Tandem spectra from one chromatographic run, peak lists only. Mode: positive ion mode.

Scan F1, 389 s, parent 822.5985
#m/e,Abundance
233.173,100
175.131,72
117.086,62
262.196,51
291.216,40
166.125,40
204.153,37
137.102,32
108.081,25
99.074,24

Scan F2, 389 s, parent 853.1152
#m/e,Abundance
233.174,100
175.131,97
117.087,88
291.217,58
108.081,53
137.103,44
283.263,40
101.091,39
157.118,38
349.256,36

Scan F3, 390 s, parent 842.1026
#m/e,Abundance
842.102,100
839.649,41
233.173,36
505.326,28
175.129,28
117.086,26
215.143,18
563.372,18
99.077,18
273.186,16

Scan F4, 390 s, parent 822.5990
#m/e,Abundance
233.174,100
175.130,100
117.086,78
262.195,67
204.152,62
291.216,52
137.104,44
108.081,39
115.071,36
157.120,28

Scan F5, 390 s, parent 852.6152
#m/e,Abundance
233.174,100
175.131,81
291.216,53
117.087,44
283.263,42
262.196,30
204.153,29
137.103,29
349.259,27
329.242,24

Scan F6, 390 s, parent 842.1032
#m/e,Abundance
842.102,100
839.650,54
563.380,45
679.461,43
175.132,33
215.143,33
447.293,33
99.076,26
621.410,26
389.253,23

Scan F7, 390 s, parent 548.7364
#m/e,Abundance
117.087,100
108.080,80
175.130,71
233.172,42
115.071,37
137.103,29
157.120,28
87.038,23
99.074,22
166.127,21

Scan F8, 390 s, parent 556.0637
#m/e,Abundance
108.082,100
175.133,72
233.174,55
117.086,52
505.343,43
166.123,39
215.146,33
87.038,30
115.073,29
447.286,29

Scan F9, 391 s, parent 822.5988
#m/e,Abundance
233.173,100
175.131,86
117.086,59
262.195,46
291.216,44
204.151,41
137.104,38
108.081,34
115.071,29
166.125,26

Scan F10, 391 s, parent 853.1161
#m/e,Abundance
233.173,100
175.130,95
291.217,79
262.195,51
117.086,43
115.071,42
204.151,40
157.121,38
137.103,38
108.081,37

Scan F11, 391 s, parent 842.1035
#m/e,Abundance
842.105,100
839.656,52
233.174,26
505.344,26
621.419,25
563.376,25
447.295,24
737.503,23
99.075,22
679.457,22

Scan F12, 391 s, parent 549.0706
#m/e,Abundance
117.086,100
108.081,81
175.130,54
137.103,52
233.173,29
157.119,22
166.126,21
115.071,18
99.077,15
204.151,15

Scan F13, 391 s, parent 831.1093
#m/e,Abundance
244.164,100
273.187,99
186.122,98
215.144,94
175.130,89
117.087,84
302.207,77
621.419,73
331.228,68
829.556,65

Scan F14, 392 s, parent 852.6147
#m/e,Abundance
233.172,100
175.131,85
291.217,82
262.195,71
117.086,45
349.258,44
204.152,42
157.118,34
99.075,31
115.071,31

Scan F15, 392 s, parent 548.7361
#m/e,Abundance
117.086,100
108.080,86
175.129,74
137.103,46
233.174,40
157.121,26
166.126,24
115.070,20
87.037,16
99.072,15

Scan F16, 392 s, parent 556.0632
#m/e,Abundance
108.081,100
175.131,67
117.086,55
195.147,52
389.249,48
195.801,47
99.074,41
186.123,38
166.123,38
215.146,36

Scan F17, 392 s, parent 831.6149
#m/e,Abundance
273.186,100
215.144,79
563.375,72
186.122,71
244.164,68
175.130,66
117.086,65
447.293,62
830.060,59
679.462,58

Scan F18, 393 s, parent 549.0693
#m/e,Abundance
117.086,100
108.080,99
175.131,97
137.102,55
233.174,54
166.125,36
87.038,28
115.071,20
157.119,18
99.076,17

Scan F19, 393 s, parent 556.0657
#m/e,Abundance
137.102,100
108.079,67
175.129,56
117.086,54
166.126,53
186.122,43
99.076,39
195.803,37
233.170,28
87.036,25

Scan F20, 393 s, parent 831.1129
#m/e,Abundance
186.122,100
244.165,78
447.294,62
215.144,60
273.186,58
829.557,56
302.206,56
117.086,54
679.460,53
505.336,53

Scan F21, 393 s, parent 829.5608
#m/e,Abundance
175.131,100
186.122,86
829.555,84
273.186,79
505.337,79
244.165,77
389.251,63
621.419,63
99.075,63
563.377,61

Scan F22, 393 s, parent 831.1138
#m/e,Abundance
244.165,100
215.143,93
273.186,92
186.123,84
117.086,67
302.207,65
621.419,58
175.131,53
679.462,49
331.228,47

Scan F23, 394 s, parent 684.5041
#m/e,Abundance
117.087,100
175.128,63
233.175,48
108.081,44
115.069,38
195.150,21
681.476,20
166.126,20
291.219,19
681.534,16

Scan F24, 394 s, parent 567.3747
#m/e,Abundance
261.133,100
117.086,99
290.160,60
193.771,46
99.075,45
565.467,43
175.131,38
409.742,38
233.110,35
155.088,34

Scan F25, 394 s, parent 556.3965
#m/e,Abundance
117.087,100
108.081,81
137.103,75
215.147,61
505.336,47
175.133,44
195.806,41
166.125,37
553.443,34
389.251,32

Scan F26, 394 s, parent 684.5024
#m/e,Abundance
117.087,100
115.071,58
175.131,51
108.081,37
233.174,29
291.214,23
367.146,23
204.154,22
681.554,20
166.129,17

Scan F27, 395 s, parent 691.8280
#m/e,Abundance
108.081,100
117.088,90
175.132,76
233.177,56
137.103,47
224.171,30
291.217,26
157.120,24
689.537,24
115.071,20

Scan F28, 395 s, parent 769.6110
#m/e,Abundance
769.614,100
767.506,37
767.600,34
117.085,13
137.103,11
175.132,11
233.175,9
108.080,8
206.135,6
204.155,5

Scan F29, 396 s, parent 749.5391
#m/e,Abundance
175.131,100
283.266,94
117.086,82
99.074,64
233.172,53
137.100,53
505.337,49
157.118,44
108.080,41
186.123,39

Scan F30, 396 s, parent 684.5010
#m/e,Abundance
117.086,100
175.129,95
137.103,69
108.080,65
233.173,61
115.071,41
166.126,40
157.120,30
99.074,27
367.138,24

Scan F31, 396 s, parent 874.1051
#m/e,Abundance
874.102,100
872.590,29
871.615,14
871.110,11
845.088,10
872.109,10
157.115,7
233.171,7
563.389,5
621.410,5

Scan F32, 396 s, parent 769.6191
#m/e,Abundance
769.618,100
767.503,36
767.600,30
175.127,11
233.173,10
101.090,9
765.527,9
186.122,7
505.337,6
766.556,6

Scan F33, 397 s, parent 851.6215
#m/e,Abundance
117.087,100
233.174,99
175.129,97
99.076,50
137.102,49
115.070,48
262.195,44
204.152,42
291.217,38
157.118,31

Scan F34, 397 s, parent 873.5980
#m/e,Abundance
873.602,100
871.123,14
871.630,12
115.070,7
447.287,5
117.085,5
302.209,5
869.684,5
186.124,4
157.120,4

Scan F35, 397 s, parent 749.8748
#m/e,Abundance
117.086,100
175.129,63
283.260,63
166.126,60
233.176,48
195.151,45
99.076,39
137.105,38
186.122,37
215.144,33

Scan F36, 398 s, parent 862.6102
#m/e,Abundance
117.086,100
302.206,92
244.165,90
186.122,89
273.184,83
175.131,83
215.143,65
233.175,49
101.090,48
99.075,47

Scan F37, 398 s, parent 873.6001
#m/e,Abundance
873.602,100
871.629,15
871.122,11
99.076,4
117.086,4
621.418,4
872.090,4
870.621,4
244.164,3
505.335,3

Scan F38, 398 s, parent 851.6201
#m/e,Abundance
175.131,100
233.173,98
117.087,62
204.153,53
108.082,45
291.215,44
99.075,44
349.259,43
166.125,41
101.091,40

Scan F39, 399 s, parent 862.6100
#m/e,Abundance
175.130,100
273.186,99
215.143,92
233.173,77
117.087,75
302.208,74
244.165,73
101.092,68
186.122,60
858.578,50

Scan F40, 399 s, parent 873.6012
#m/e,Abundance
873.602,100
871.121,13
871.620,11
870.619,3
563.380,3
621.418,2
870.118,2
679.463,2
505.343,2
389.268,2

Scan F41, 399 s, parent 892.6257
#m/e,Abundance
175.131,100
233.172,87
889.657,68
302.206,62
331.213,56
563.378,53
621.418,52
273.187,52
215.143,48
447.291,48

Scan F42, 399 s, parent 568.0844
#m/e,Abundance
108.080,100
117.087,90
175.128,82
233.170,29
115.071,26
166.127,24
157.118,24
137.103,21
566.569,17
118.090,16

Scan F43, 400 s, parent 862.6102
#m/e,Abundance
186.122,100
175.130,73
244.166,70
273.184,70
679.459,69
858.577,69
859.076,61
737.500,58
117.087,55
447.296,55

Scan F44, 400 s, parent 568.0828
#m/e,Abundance
117.088,100
108.081,85
175.131,54
166.125,39
233.173,26
137.105,21
87.037,19
115.070,19
99.074,18
367.269,11

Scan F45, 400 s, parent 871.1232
#m/e,Abundance
871.123,100
175.133,26
389.250,25
795.551,22
186.122,22
621.420,21
244.166,20
505.334,20
273.183,19
215.144,18

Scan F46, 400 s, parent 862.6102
#m/e,Abundance
273.187,100
244.165,95
175.130,83
186.122,81
215.143,77
117.086,75
302.207,66
233.174,61
859.079,58
331.226,51

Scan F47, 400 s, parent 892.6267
#m/e,Abundance
273.186,100
505.339,94
157.118,89
331.225,89
215.146,77
244.164,74
186.122,74
175.131,72
679.459,70
795.544,70

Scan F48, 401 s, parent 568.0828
#m/e,Abundance
117.087,100
108.081,88
175.132,80
137.102,54
233.173,39
115.070,38
87.039,27
166.126,23
157.118,21
99.077,21

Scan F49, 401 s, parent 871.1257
#m/e,Abundance
871.123,100
186.124,45
679.457,27
447.294,25
737.499,24
621.416,22
563.379,22
175.130,21
795.538,21
117.085,20

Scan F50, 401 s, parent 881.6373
#m/e,Abundance
175.130,100
117.086,53
233.173,50
291.219,49
108.081,42
204.152,36
115.069,31
159.134,29
87.038,28
166.125,27

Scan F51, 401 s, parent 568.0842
#m/e,Abundance
108.082,100
117.086,96
175.130,82
137.104,44
233.174,40
166.125,37
115.070,29
99.076,18
291.215,17
157.119,16

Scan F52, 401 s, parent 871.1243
#m/e,Abundance
871.122,100
447.293,33
117.086,28
737.495,26
505.341,25
853.588,25
679.459,23
186.122,19
244.165,18
389.247,17

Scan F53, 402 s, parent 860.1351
#m/e,Abundance
186.122,100
244.164,90
175.130,89
858.577,82
273.188,80
117.086,67
215.143,63
302.207,62
795.542,56
447.297,53

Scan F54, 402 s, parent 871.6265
#m/e,Abundance
871.624,100
505.339,16
795.544,15
679.456,15
563.373,14
737.505,14
273.184,12
870.125,12
621.420,12
244.165,11

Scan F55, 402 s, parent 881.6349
#m/e,Abundance
233.172,100
175.130,96
117.088,82
291.214,67
137.102,44
195.147,40
99.075,38
157.119,37
108.082,36
349.263,36

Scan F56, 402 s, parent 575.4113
#m/e,Abundance
108.080,100
117.086,79
175.130,67
137.103,48
563.372,38
166.125,37
233.173,36
186.123,36
447.299,32
157.119,28

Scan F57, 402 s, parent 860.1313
#m/e,Abundance
244.164,100
273.186,91
186.121,89
175.130,84
117.087,80
215.143,77
505.336,71
447.292,69
621.418,67
679.463,66

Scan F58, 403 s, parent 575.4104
#m/e,Abundance
108.081,100
137.103,66
166.125,53
175.130,44
215.149,38
233.173,37
117.086,35
99.075,33
389.250,29
195.800,28

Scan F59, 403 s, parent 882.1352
#m/e,Abundance
175.130,100
233.173,74
291.216,61
262.194,58
204.153,49
117.087,43
115.071,37
137.103,28
349.259,26
101.091,25

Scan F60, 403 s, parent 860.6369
#m/e,Abundance
244.164,100
186.122,96
273.186,89
447.294,84
117.086,82
215.143,77
621.418,69
175.131,63
302.207,62
505.336,62

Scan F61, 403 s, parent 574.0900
#m/e,Abundance
411.363,100
108.081,92
137.103,67
175.130,50
412.369,41
447.297,40
157.118,38
215.145,36
195.801,35
99.073,34

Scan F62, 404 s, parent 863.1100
#m/e,Abundance
273.185,100
244.164,98
302.206,97
186.122,90
215.144,81
233.174,68
117.086,66
447.294,64
175.130,62
679.460,61

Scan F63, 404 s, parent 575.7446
#m/e,Abundance
117.087,100
108.081,82
166.124,68
137.103,68
389.252,63
215.151,50
175.133,46
233.173,44
99.075,43
447.291,37

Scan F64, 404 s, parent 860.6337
#m/e,Abundance
175.130,100
186.122,95
273.186,92
117.087,85
244.164,82
215.144,82
302.208,75
621.420,54
447.295,53
563.376,51

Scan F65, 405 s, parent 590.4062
#m/e,Abundance
590.398,100
117.087,22
108.080,15
175.128,15
137.100,11
166.124,11
233.177,11
157.119,9
99.074,9
213.116,8

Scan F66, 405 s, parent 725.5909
#m/e,Abundance
725.589,100
723.572,45
663.453,21
723.478,18
664.458,9
608.392,6
108.079,5
495.264,4
551.333,4
607.383,4

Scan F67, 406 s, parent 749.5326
#m/e,Abundance
115.070,100
175.131,86
137.103,72
108.080,68
99.076,58
117.083,54
233.171,52
87.037,46
227.198,45
166.129,43

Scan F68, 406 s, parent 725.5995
#m/e,Abundance
725.589,100
723.573,38
723.474,19
663.452,17
664.453,7
607.397,7
608.395,6
307.265,6
551.330,4
186.120,3

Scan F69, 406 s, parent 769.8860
#m/e,Abundance
767.603,100
767.513,75
309.277,43
233.176,42
117.086,38
108.081,34
175.134,33
166.125,32
215.143,31
679.465,27

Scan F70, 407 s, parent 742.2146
#m/e,Abundance
175.130,100
117.088,96
233.174,67
108.081,50
291.215,46
166.130,25
115.072,24
157.118,24
137.105,23
99.074,22

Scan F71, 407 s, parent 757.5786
#m/e,Abundance
757.581,100
117.087,34
409.270,22
525.352,21
233.174,20
175.129,20
267.174,20
99.074,19
380.253,18
215.145,18

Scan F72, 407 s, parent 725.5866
#m/e,Abundance
725.590,100
723.576,31
723.479,22
663.445,22
551.330,9
607.387,9
664.465,8
307.258,5
117.085,4
608.395,4

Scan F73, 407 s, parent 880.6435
#m/e,Abundance
291.215,100
233.172,92
262.196,90
175.131,85
204.154,61
117.087,56
166.124,38
115.070,32
137.102,32
108.080,24

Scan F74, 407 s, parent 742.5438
#m/e,Abundance
117.088,100
175.130,84
137.103,68
233.174,65
108.082,34
291.216,32
195.145,21
157.118,20
115.072,19
87.038,18

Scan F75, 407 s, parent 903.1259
#m/e,Abundance
903.126,100
901.614,91
900.131,11
899.589,10
900.653,10
206.138,8
737.503,8
563.368,7
157.119,6
679.453,5

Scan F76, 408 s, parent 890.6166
#m/e,Abundance
244.163,100
175.130,93
273.187,74
355.069,70
117.086,66
447.299,65
186.122,55
887.599,55
621.422,52
215.141,49

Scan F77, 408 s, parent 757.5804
#m/e,Abundance
757.580,100
99.075,41
409.769,30
467.309,28
754.496,28
525.349,26
273.186,22
175.128,20
349.260,18
233.176,16

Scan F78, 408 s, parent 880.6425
#m/e,Abundance
233.172,100
175.130,98
117.086,68
166.125,41
291.214,38
262.193,35
159.134,33
115.071,28
157.122,27
101.092,26

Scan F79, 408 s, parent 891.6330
#m/e,Abundance
355.069,100
299.059,60
371.101,59
215.141,44
679.463,43
244.164,39
302.203,39
117.085,38
359.027,38
233.170,36

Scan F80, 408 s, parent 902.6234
#m/e,Abundance
902.622,100
900.638,13
900.149,10
899.621,10
899.143,9
186.120,8
175.132,6
214.133,4
157.099,4
447.306,4

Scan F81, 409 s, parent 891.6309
#m/e,Abundance
355.069,100
371.101,70
175.131,56
273.183,53
302.211,48
244.166,45
117.087,41
186.121,40
888.103,40
445.116,40

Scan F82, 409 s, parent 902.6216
#m/e,Abundance
902.622,100
900.141,12
900.643,9
273.188,6
899.644,5
101.092,5
621.432,4
853.591,4
505.332,3
175.129,3

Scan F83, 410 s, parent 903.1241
#m/e,Abundance
903.123,100
901.616,42
900.141,18
900.643,12
901.147,10
899.629,3
899.131,3
505.338,3
679.464,3
244.163,3

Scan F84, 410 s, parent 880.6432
#m/e,Abundance
175.129,100
233.174,96
117.087,81
291.217,59
262.193,47
137.104,45
108.082,43
349.258,35
115.072,34
157.119,31

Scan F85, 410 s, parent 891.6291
#m/e,Abundance
888.103,100
117.086,75
273.187,71
233.172,61
355.067,59
186.126,51
737.495,49
447.296,49
795.539,46
888.603,46

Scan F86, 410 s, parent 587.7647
#m/e,Abundance
117.086,100
108.081,45
175.131,37
137.102,27
233.173,20
166.126,20
115.069,19
157.120,13
99.075,11
204.151,10

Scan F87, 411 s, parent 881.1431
#m/e,Abundance
175.130,100
233.173,95
117.086,75
262.195,69
291.216,65
108.081,45
204.152,44
137.102,33
115.070,30
99.074,28

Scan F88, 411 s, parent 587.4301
#m/e,Abundance
175.130,100
117.087,89
108.081,78
233.173,55
166.126,35
137.103,33
157.119,32
87.041,31
99.074,31
115.071,28

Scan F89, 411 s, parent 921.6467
#m/e,Abundance
244.165,100
186.122,95
302.208,85
117.087,84
273.186,69
621.425,55
215.141,51
505.339,48
331.229,47
891.626,44

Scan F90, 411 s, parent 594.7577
#m/e,Abundance
137.102,100
108.081,95
117.085,85
175.129,73
233.172,57
166.126,41
195.802,39
215.147,39
447.292,35
309.280,34

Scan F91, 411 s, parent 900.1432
#m/e,Abundance
900.146,100
186.123,43
563.381,27
891.630,25
302.204,23
679.455,23
175.130,21
621.414,21
447.301,19
115.071,19

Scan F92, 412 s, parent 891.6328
#m/e,Abundance
273.186,100
175.131,92
888.099,86
888.602,82
215.143,79
505.333,75
186.120,71
447.294,71
244.166,64
887.594,62

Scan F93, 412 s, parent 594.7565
#m/e,Abundance
108.081,100
175.132,98
137.102,90
117.085,83
447.290,45
215.145,45
166.127,43
233.176,38
195.802,35
389.249,34

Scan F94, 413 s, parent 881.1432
#m/e,Abundance
233.173,100
175.130,94
117.086,60
291.216,56
262.195,44
115.070,38
101.090,34
157.119,34
204.150,31
137.102,31

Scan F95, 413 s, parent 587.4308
#m/e,Abundance
108.081,100
117.086,63
175.130,55
166.125,27
233.174,25
137.103,25
99.075,21
115.072,19
367.270,13
291.211,10

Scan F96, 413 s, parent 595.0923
#m/e,Abundance
108.081,100
137.104,95
117.086,94
166.124,75
175.129,58
233.174,44
195.802,43
186.123,42
215.146,37
389.253,35

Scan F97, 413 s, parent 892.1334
#m/e,Abundance
273.186,100
117.086,82
186.121,80
244.165,78
302.208,76
175.130,72
215.144,70
331.227,61
233.174,56
621.421,53

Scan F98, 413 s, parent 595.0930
#m/e,Abundance
108.081,100
175.129,65
117.086,62
137.103,53
166.125,48
447.295,48
233.173,37
157.119,26
563.375,25
429.288,24

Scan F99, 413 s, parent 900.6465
#m/e,Abundance
900.646,100
621.426,23
679.464,21
737.503,19
795.541,17
447.292,17
505.339,16
563.376,15
389.252,15
273.180,14

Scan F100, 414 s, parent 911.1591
#m/e,Abundance
175.130,100
233.174,89
117.087,69
166.125,52
137.104,47
262.197,40
108.081,39
349.258,37
204.152,36
909.110,31

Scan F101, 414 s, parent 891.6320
#m/e,Abundance
273.186,100
175.131,84
302.207,78
244.165,75
117.086,71
215.144,70
186.122,69
331.230,66
679.460,53
621.420,51

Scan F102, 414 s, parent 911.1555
#m/e,Abundance
233.173,100
175.130,64
291.216,55
117.086,44
108.081,35
262.194,34
157.121,28
349.260,25
909.607,24
166.126,23

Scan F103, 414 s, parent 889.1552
#m/e,Abundance
244.165,100
273.185,92
117.086,88
186.122,83
175.130,83
302.206,80
737.504,71
505.340,70
233.173,68
215.144,66

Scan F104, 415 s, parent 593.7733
#m/e,Abundance
108.081,100
166.124,79
117.085,69
175.130,63
137.102,55
186.122,51
195.146,49
233.176,46
99.076,40
195.801,28

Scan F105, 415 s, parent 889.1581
#m/e,Abundance
273.186,100
175.131,100
117.086,92
186.122,92
244.165,88
447.295,76
215.143,71
679.461,69
233.173,66
302.206,59

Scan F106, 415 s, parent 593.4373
#m/e,Abundance
108.081,100
117.087,95
137.102,71
233.172,59
166.125,58
215.145,35
505.336,34
175.131,34
389.257,33
157.120,32

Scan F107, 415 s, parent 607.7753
#m/e,Abundance
108.082,100
117.085,87
233.175,87
175.129,85
213.118,62
328.180,53
166.126,50
137.102,45
157.119,44
328.686,39

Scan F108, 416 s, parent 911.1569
#m/e,Abundance
175.131,100
233.173,87
117.086,80
291.216,59
262.194,56
137.103,39
204.153,37
349.256,34
166.126,29
101.091,29

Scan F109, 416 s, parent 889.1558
#m/e,Abundance
117.086,100
273.185,93
244.164,90
175.130,81
215.144,80
233.173,69
302.207,66
563.380,64
679.461,64
186.122,63

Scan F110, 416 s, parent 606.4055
#m/e,Abundance
175.128,100
117.087,92
193.772,81
357.201,77
99.076,67
233.171,52
232.115,50
203.092,49
227.198,47
157.121,46

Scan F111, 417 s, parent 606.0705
#m/e,Abundance
175.128,100
117.087,97
233.172,95
108.080,81
213.121,73
99.075,72
233.110,71
193.772,67
137.103,63
166.126,60

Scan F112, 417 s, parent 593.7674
#m/e,Abundance
117.087,100
137.102,81
166.127,71
233.174,66
108.082,65
447.297,55
175.128,51
215.144,45
591.495,44
195.146,41

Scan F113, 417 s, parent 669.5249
#m/e,Abundance
669.527,100
667.548,35
666.452,12
365.138,9
551.339,7
607.403,6
667.423,5
283.258,5
295.187,4
330.747,4

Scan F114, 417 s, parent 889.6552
#m/e,Abundance
175.130,100
186.122,80
244.164,75
117.087,74
215.144,70
273.187,69
563.379,68
302.208,67
679.459,65
447.295,58

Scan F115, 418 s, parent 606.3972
#m/e,Abundance
175.131,100
117.086,54
233.174,48
108.081,42
227.198,36
99.075,29
137.104,28
203.089,25
365.140,22
213.118,22

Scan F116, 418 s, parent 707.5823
#m/e,Abundance
707.577,100
227.198,67
365.134,59
117.086,36
283.261,19
137.105,16
108.081,15
166.123,15
115.069,14
175.132,12

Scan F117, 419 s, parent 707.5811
#m/e,Abundance
707.578,100
365.133,82
227.199,58
366.141,18
117.085,15
175.129,11
108.086,9
233.179,9
244.163,8
291.212,8

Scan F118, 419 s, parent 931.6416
#m/e,Abundance
931.638,100
928.659,21
929.674,11
929.163,11
505.337,9
902.622,8
919.601,7
930.141,7
101.090,6
117.084,6

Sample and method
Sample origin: Homo sapiens
Acquired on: maXis
This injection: clinical group: healthy; material: skin
Data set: DrugMetabolism
Tags: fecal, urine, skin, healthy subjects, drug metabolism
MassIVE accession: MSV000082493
